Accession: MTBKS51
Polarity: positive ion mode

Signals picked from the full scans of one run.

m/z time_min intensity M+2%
110.005 0.72 6.3e2 -
112.009 0.72 1.9e2 -
149.955 0.72 1.6e2 -
111.012 0.73 1.8e2 -
114.101 0.74 3.1e2 -
131.129 0.75 3.1e2 -
542.718 0.77 1.2e3 -
458.761 0.77 8.1e2 -
460.760 0.77 4.0e2 -
209.010 0.77 3.8e2 -
376.927 0.77 3.6e2 -
292.971 0.77 2.3e2 -
878.548 0.77 1.8e2 -
374.805 0.77 1.7e2 -
884.513 0.78 4.2e2 -
970.471 0.78 2.7e2 -
1140.377 0.78 2.1e2 -
1136.391 0.78 2.0e2 -
1226.324 0.78 2.0e2 -
290.844 0.79 2.6e3 -
206.882 0.79 1.7e3 -
632.636 0.79 8.7e2 -
292.845 0.79 8.6e2 -
718.593 0.79 6.8e2 -
548.680 0.79 5.8e2 -
208.885 0.79 5.8e2 -
634.634 0.79 5.5e2 -
800.551 0.79 5.4e2 -
802.553 0.79 5.1e2 -
722.560 0.79 4.8e2 -
806.520 0.79 4.8e2 -
382.760 0.79 4.5e2 -
886.511 0.79 4.1e2 -
890.476 0.79 3.6e2 -
720.593 0.79 2.6e2 -
122.924 0.80 1.1e3 -
124.925 0.80 2.3e2 -
334.990 0.80 2.3e2 -
251.028 0.81 1.5e3 -
181.962 0.81 9.8e2 -
253.030 0.81 2.9e2 -
222.987 0.82 1.3e3 -
213.074 0.82 1.1e3 -
208.972 0.82 8.5e2 -
222.031 0.82 1.9e2 -
185.033 0.83 1.1e3 -
296.064 0.83 5.0e2 -
176.125 0.83 3.8e2 -
147.075 0.84 4.9e2 -
104.101 0.85 6.7e2 -
130.046 0.85 6.3e2 -
258.109 0.85 2.8e2 -
148.060 0.86 4.8e2 -
214.060 0.86 2.5e2 -
219.028 0.86 1.8e2 -
159.077 0.87 2.9e2 -
176.104 0.87 2.2e2 -
219.025 0.87 2.1e2 -
455.107 0.89 4.4e2 -
353.078 0.90 3.7e2 -
323.071 0.91 3.0e2 -
516.997 0.91 2.8e2 -
859.101 0.91 2.1e2 -
383.073 0.92 6.3e2 -
263.014 0.92 5.6e2 -
458.180 0.92 2.9e2 -
1065.275 0.92 2.1e2 -
381.064 0.93 2.7e3 -
344.078 0.93 7.8e2 13
182.030 0.93 6.7e2 12
244.090 0.93 6.0e2 -
543.118 0.93 5.6e2 -
461.989 0.93 5.0e2 -
490.169 0.93 4.8e2 -
723.175 0.93 4.5e2 -
325.109 0.93 3.9e2 -
783.192 0.93 3.8e2 -
448.157 0.93 2.5e2 -
127.039 0.93 2.3e2 -
441.089 0.93 2.3e2 -
279.047 0.93 2.3e2 -
804.094 0.93 2.1e2 -
598.136 0.93 1.5e2 -
664.099 0.94 4.1e2 -
482.096 0.94 2.0e2 -
256.082 0.94 1.6e2 -
499.943 0.95 2.1e2 -
104.106 0.96 2.5e2 -
435.946 1.01 3.0e2 32
318.037 1.03 5.2e2 18
309.092 1.16 2.1e2 -
344.078 1.28 4.3e2 -
182.031 1.28 4.1e2 -
382.030 1.28 1.8e2 -
118.086 1.30 2.1e2 -
334.001 1.35 2.0e2 -
150.059 1.43 2.1e2 8
309.093 1.44 5.3e2 -
310.087 1.44 2.8e2 -
974.180 1.45 3.7e2 27
